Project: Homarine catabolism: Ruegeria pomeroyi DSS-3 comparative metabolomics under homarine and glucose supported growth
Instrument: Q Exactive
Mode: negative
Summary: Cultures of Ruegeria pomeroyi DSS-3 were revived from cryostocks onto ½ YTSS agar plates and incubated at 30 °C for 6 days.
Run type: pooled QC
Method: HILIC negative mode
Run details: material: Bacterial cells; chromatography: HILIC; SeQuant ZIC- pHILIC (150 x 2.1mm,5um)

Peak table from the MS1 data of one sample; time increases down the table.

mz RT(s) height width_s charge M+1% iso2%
103.0388 1189 4.0e4 26 - - -
175.0617 1191 3.0e5 80 - - -
177.0773 1191 1.8e5 65 - - -
96.0554 1191 1.1e5 30 - - -
191.0931 1191 8.0e4 9 - - -
225.0889 1191 6.6e4 23 - - -
135.0665 1191 6.4e4 11 - - -
213.0883 1191 5.6e4 31 - - -
137.0538 1191 5.2e4 10 - - -
123.0300 1191 4.9e4 39 - - -
229.0841 1191 4.7e4 20 - - -
99.0551 1191 4.7e4 12 - - -
226.0729 1191 4.5e4 10 - - -
167.0566 1191 4.2e4 34 - - -
135.0382 1191 3.6e4 8 - - -
97.0030 1191 3.6e4 40 - - -
151.0696 1191 3.6e4 8 - - -
115.0024 1191 3.5e4 19 - - -
227.0298 1191 3.3e4 5 - - -
61.0084 1192 5.1e4 9 - - -
144.9744 1192 3.8e4 82 - - -
117.0179 1193 9.6e4 47 - - -
219.0883 1196 3.9e4 10 - - -
159.0302 1197 5.6e4 5 - - -
135.0189 1197 5.4e4 37 - - -
227.0327 1197 4.0e4 24 - - -
174.0776 1198 5.6e4 17 - - -
204.0885 1198 5.5e4 61 - - -
243.0997 1198 4.3e4 32 - - -
79.0289 1198 3.7e4 6 - - -
182.0562 1198 3.5e4 6 - - -
232.0837 1198 3.4e4 6 - - -
196.0621 1199 3.6e4 4 - - -
166.9564 1201 3.4e4 30 - - -
214.0813 1202 1.2e5 5 - - -
61.0261 1202 5.8e4 32 - - -
222.9144 1202 5.1e4 19 - - -
227.0292 1202 4.5e4 9 - - -
146.0713 1204 1.5e5 16 - - -
216.0884 1204 1.3e5 5 - - -
